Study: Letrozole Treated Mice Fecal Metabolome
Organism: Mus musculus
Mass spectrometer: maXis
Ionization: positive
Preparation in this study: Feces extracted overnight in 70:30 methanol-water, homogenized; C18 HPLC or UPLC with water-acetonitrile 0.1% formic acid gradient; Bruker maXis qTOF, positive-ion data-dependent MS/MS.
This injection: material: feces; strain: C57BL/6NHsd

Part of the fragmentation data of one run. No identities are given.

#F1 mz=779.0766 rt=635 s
175.1017  100; 115.0545  65; 117.0688  55; 349.2043  39; 157.0944  39; 233.1327  31; 291.1661  27; 133.0592  26; 99.0607  23; 779.0718  20; 215.1277  17; 623.2972  17; 195.0793  16; 235.1171  16; 177.0792  16; 405.1736  16; 234.1364  16; 173.0687  15; 202.0805  15; 479.2261  15; 391.1693  14; 463.1981  14

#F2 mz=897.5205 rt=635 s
175.1017  100; 233.1358  58; 157.0954  57; 117.0670  47; 244.1239  43; 621.3225  31; 897.5196  28; 291.1686  26; 360.1916  24; 331.1757  23; 737.3895  23; 99.0626  21; 273.1411  20; 115.0497  19; 795.4172  18; 133.0593  18; 447.2402  17; 159.1084  17; 235.1202  16; 234.1404  15; 790.4536  14; 505.2556  14

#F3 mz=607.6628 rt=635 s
117.0696  100; 447.2202  74; 389.1864  71; 233.1362  59; 337.0463  58; 175.1024  58; 505.2433  48; 469.2467  42; 563.2900  41; 467.2283  34; 157.0961  29; 437.2136  28; 99.0587  28; 322.1427  26; 331.1546  23; 234.1379  23; 273.1486  22; 226.9082  22; 302.1540  21; 506.2499  21; 166.0994  20; 604.3292  20

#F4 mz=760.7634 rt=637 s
117.0680  100; 175.1023  88; 233.1349  84; 157.0937  79; 445.1568  55; 115.0541  52; 291.1695  42; 467.2329  26; 447.2214  25; 215.1290  25; 311.1501  25; 176.1034  22; 760.7546  22; 158.0942  22; 313.1492  22; 99.0631  21; 313.2192  20; 737.3852  20; 133.0633  20; 234.1387  20; 278.1576  19; 723.3744  19

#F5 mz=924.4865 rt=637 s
921.8666  100; 924.4910  68; 922.5123  64; 922.0130  48; 175.1011  37; 117.0670  36; 233.1367  25; 291.1708  24; 665.3246  21; 273.1347  19; 922.8605  19; 737.3887  18; 302.1544  17; 159.1090  17; 157.0918  16; 115.0541  15; 234.1357  14; 920.0261  14; 447.2226  14; 505.2658  13; 186.0921  13; 607.3057  12

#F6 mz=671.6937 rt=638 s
175.1003  100; 233.1338  100; 117.0685  42; 157.0934  30; 388.1745  29; 621.3153  26; 291.1703  25; 447.2207  24; 665.3514  23; 389.1853  23; 115.0502  22; 521.2537  21; 173.0887  20; 273.1444  19; 191.0956  19; 593.2930  18; 503.2348  18; 477.2263  17; 361.1602  17; 651.3253  17; 456.2405  16; 402.1878  16

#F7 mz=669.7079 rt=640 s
175.1010  100; 117.0690  66; 157.0940  46; 233.1336  42; 291.1676  38; 115.0545  30; 521.2464  21; 176.1054  21; 447.2255  20; 389.1850  19; 563.2822  18; 505.2490  18; 405.1783  16; 579.2823  15; 463.2137  15; 133.0604  14; 359.1609  13; 273.1619  13; 637.2996  13; 215.1219  12; 137.0814  12; 255.1151  12

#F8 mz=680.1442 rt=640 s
365.0757  100; 337.0483  44; 366.0785  21; 338.0523  11; 367.0816  3; 117.0683  2; 233.1328  1; 175.1035  1

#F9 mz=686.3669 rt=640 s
175.1025  100; 233.1350  67; 117.0681  53; 621.3113  33; 563.2840  30; 115.0521  29; 439.2035  28; 215.1085  28; 447.2254  28; 157.0939  27; 505.2479  26; 449.1995  23; 391.1663  23; 389.1830  23; 679.3496  22; 565.2682  22; 507.2265  20; 186.0894  19; 448.2257  19; 623.3074  18; 273.1385  17; 133.0620  16

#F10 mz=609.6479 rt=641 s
609.6484  100; 389.1893  45; 447.2203  34; 175.0995  34; 563.2839  33; 337.0470  33; 505.2565  24; 186.0920  22; 233.1320  20; 506.2554  16; 409.1991  16; 331.1544  15; 291.1708  15; 467.2305  15; 390.1900  15; 226.9100  14; 438.2141  13; 117.0688  13; 564.2851  10; 313.1433  10; 496.2370  10; 448.2283  9

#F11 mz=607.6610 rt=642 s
447.2209  100; 389.1863  94; 505.2502  82; 175.0990  67; 563.2874  64; 117.0677  53; 157.0922  43; 337.0462  38; 233.1348  36; 409.2002  35; 313.1490  35; 331.1527  34; 186.0909  29; 506.2611  25; 371.1855  24; 487.2454  24; 380.1861  22; 390.1906  21; 255.1134  20; 467.2273  19; 564.2896  19; 108.0631  19

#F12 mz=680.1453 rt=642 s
365.0756  100; 337.0490  47; 366.0791  25; 338.0531  9; 367.0841  3; 175.1007  2; 117.0696  2; 339.0547  2; 233.1351  2; 157.0953  1; 243.0572  1; 115.0532  1

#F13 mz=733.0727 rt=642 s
175.1012  100; 233.1350  79; 117.0671  62; 157.0948  31; 535.2560  30; 133.0610  28; 430.8517  28; 291.1664  27; 389.1892  26; 371.1744  26; 349.2020  24; 446.2084  23; 337.0449  23; 621.3205  22; 115.0545  21; 186.0927  20; 369.1965  19; 331.1713  17; 361.1682  16; 367.2042  16; 439.2055  16; 417.1903  15

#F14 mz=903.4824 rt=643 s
903.4859  100; 900.5014  85; 900.0017  81; 901.0026  57; 233.1357  46; 117.0695  39; 679.3499  38; 447.2224  36; 901.5008  33; 273.1410  33; 737.3826  29; 244.1229  28; 186.0918  27; 505.2556  27; 159.1078  25; 157.0936  24; 563.2860  22; 621.3131  22; 175.0995  22; 215.1086  22; 796.4189  19; 389.1861  18

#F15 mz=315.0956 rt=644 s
105.0193  100; 149.0428  51; 150.0495  15; 172.0642  10; 214.1263  7; 202.0773  6; 256.0978  6; 189.0939  6; 171.0703  5; 214.0914  5; 254.1230  5

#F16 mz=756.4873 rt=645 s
117.0772  100; 233.1517  84; 115.0639  56; 175.1149  54; 291.1913  34; 445.1913  31; 186.1073  24; 244.1400  23; 447.2609  22; 157.1068  21; 234.1603  20; 176.1199  20; 723.4151  19; 215.1297  19; 737.4365  19; 547.3122  19; 177.0957  17; 518.2990  17; 359.2161  17; 549.3128  17; 665.3907  17; 137.0896  16

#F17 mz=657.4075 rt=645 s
175.1165  100; 233.1520  60; 117.0763  56; 447.2581  47; 505.2881  47; 535.2990  43; 157.1054  43; 115.0622  36; 651.3776  34; 419.2241  33; 593.3333  31; 361.1908  31; 621.3694  31; 389.2165  30; 337.0739  29; 226.9299  28; 291.1885  28; 273.1625  27; 87.0317  27; 652.3766  27; 215.1417  24; 339.0829  24

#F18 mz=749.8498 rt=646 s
117.0866  100; 233.1729  92; 175.1287  90; 115.0709  64; 157.1204  60; 99.0754  46; 101.0912  24; 177.1069  23; 291.2153  22; 389.2462  20; 87.0383  19; 267.1690  18; 191.1257  18; 476.3002  16; 215.1444  16; 108.0820  16; 639.3854  16; 186.1217  15; 534.3345  15; 725.4638  15; 563.3751  14; 273.2003  14

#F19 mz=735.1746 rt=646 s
117.0859  100; 233.1713  83; 175.1277  76; 157.1165  60; 291.2121  51; 99.0760  43; 215.1599  40; 115.0712  38; 133.0829  38; 679.4565  28; 505.3361  25; 244.1574  24; 435.2497  23; 565.3577  23; 407.2960  22; 221.1416  22; 637.4092  21; 594.3920  20; 453.2939  20; 709.4643  20; 621.4215  19; 419.2607  19

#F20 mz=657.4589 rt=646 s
175.1292  100; 233.1727  70; 447.2911  54; 117.0868  51; 419.2570  44; 505.3349  36; 389.2506  33; 477.3065  32; 651.4316  31; 593.3834  31; 535.3432  29; 621.4170  29; 115.0726  27; 563.3779  23; 186.1201  23; 157.1196  22; 158.1193  21; 395.2493  20; 594.3884  19; 108.0806  19; 197.1127  19; 99.0779  18

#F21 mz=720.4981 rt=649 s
233.1696  100; 175.1289  97; 87.0405  35; 505.3359  35; 117.0863  30; 439.2703  30; 157.1208  30; 579.3727  30; 177.1102  28; 621.4216  26; 273.1846  26; 406.2747  25; 651.4359  25; 430.2996  25; 429.2819  24; 666.4521  24; 244.1595  24; 235.1554  22; 186.1248  21; 375.2467  21; 172.1084  20; 197.1083  20

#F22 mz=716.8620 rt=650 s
233.1726  100; 175.1291  99; 117.0857  70; 157.1184  52; 115.0703  44; 291.2126  32; 99.0770  25; 563.3766  21; 177.1119  20; 235.1569  17; 621.4261  17; 191.1256  17; 487.3229  17; 623.4069  16; 133.0801  15; 419.2567  15; 548.3419  14; 505.3372  14; 679.4423  14; 372.2368  14; 264.1854  14; 239.1449  13

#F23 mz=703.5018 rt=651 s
365.1329  100; 117.0872  17; 233.1719  12; 175.1303  12; 226.9489  7; 186.1197  7; 115.0694  6; 157.1195  6; 172.1052  5; 563.3710  5; 215.1613  5; 419.2596  4; 281.1835  4; 291.2223  4; 366.1366  4; 361.2068  3; 505.3313  3; 509.2998  3; 158.1242  3; 425.3018  3; 623.3998  3; 433.2712  3

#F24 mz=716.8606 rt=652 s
175.1296  100; 233.1737  58; 117.0866  58; 157.1187  53; 291.2148  40; 115.0702  31; 133.0812  20; 215.1633  19; 361.2165  17; 118.0904  15; 461.2802  15; 101.0896  14; 621.4147  14; 667.4394  13; 201.1256  13; 273.1900  13; 679.4689  12; 609.3799  12; 488.3354  12; 177.1132  12; 87.0395  12; 349.2526  12

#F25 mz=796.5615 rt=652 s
365.1326  100; 157.1173  78; 233.1763  66; 175.1301  57; 117.0866  48; 115.0704  44; 99.0751  41; 366.1412  30; 195.1467  28; 453.3313  22; 444.3010  22; 794.5435  21; 101.0877  20; 291.2134  20; 793.5402  20; 414.2737  19; 87.0394  18; 695.4523  18; 793.8672  18; 217.1708  18; 253.1531  17; 237.1565  17

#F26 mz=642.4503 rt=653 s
117.0853  100; 233.1736  56; 549.3604  53; 563.3750  51; 175.1298  50; 447.2922  39; 491.3237  36; 505.3357  35; 433.2816  35; 389.2499  34; 621.4160  32; 371.2364  31; 115.0725  30; 607.3998  29; 157.1196  27; 380.2405  24; 208.1330  24; 215.1620  22; 337.1042  21; 99.0777  20; 317.1856  19; 186.1154  18

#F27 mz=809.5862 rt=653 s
117.0879  100; 175.1272  91; 157.1191  49; 99.0752  46; 233.1720  43; 133.0820  30; 215.1606  30; 283.1701  28; 291.2121  25; 159.1331  24; 197.1103  21; 349.2591  18; 604.3980  16; 115.0688  16; 101.0923  15; 166.1273  14; 177.1077  14; 191.1252  13; 179.1093  13; 260.1590  13; 407.2970  13; 767.5015  13

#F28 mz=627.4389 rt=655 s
117.0882  100; 389.2504  86; 563.3699  71; 175.1286  66; 447.2917  65; 505.3361  62; 409.2584  57; 233.1702  57; 622.4139  45; 331.2061  45; 621.4152  45; 525.3389  44; 157.1172  43; 496.3292  41; 313.1947  34; 115.0706  34; 506.3365  33; 332.2173  29; 273.1868  28; 166.1199  27; 467.8163  25; 387.2292  24

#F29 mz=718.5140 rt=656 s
175.1299  100; 117.0874  78; 233.1722  53; 505.3351  29; 157.1174  27; 447.2923  25; 99.0754  22; 679.4520  19; 297.1876  18; 215.1461  18; 115.0715  17; 177.1107  15; 186.1193  14; 291.2136  13; 493.2921  13; 563.3789  12; 158.1237  12; 490.3103  11; 255.1534  11; 405.2426  11; 234.1787  11; 309.2277  11

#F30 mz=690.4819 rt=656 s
175.1303  100; 117.0875  81; 233.1702  78; 115.0720  67; 157.1196  52; 447.2958  48; 291.2119  34; 389.2465  27; 186.1191  25; 621.4106  25; 133.0797  24; 337.1024  23; 267.1737  21; 549.3583  21; 505.3260  20; 349.7566  19; 402.2527  19; 99.0748  19; 419.2661  18; 665.4514  18; 421.2930  17; 201.1320  17
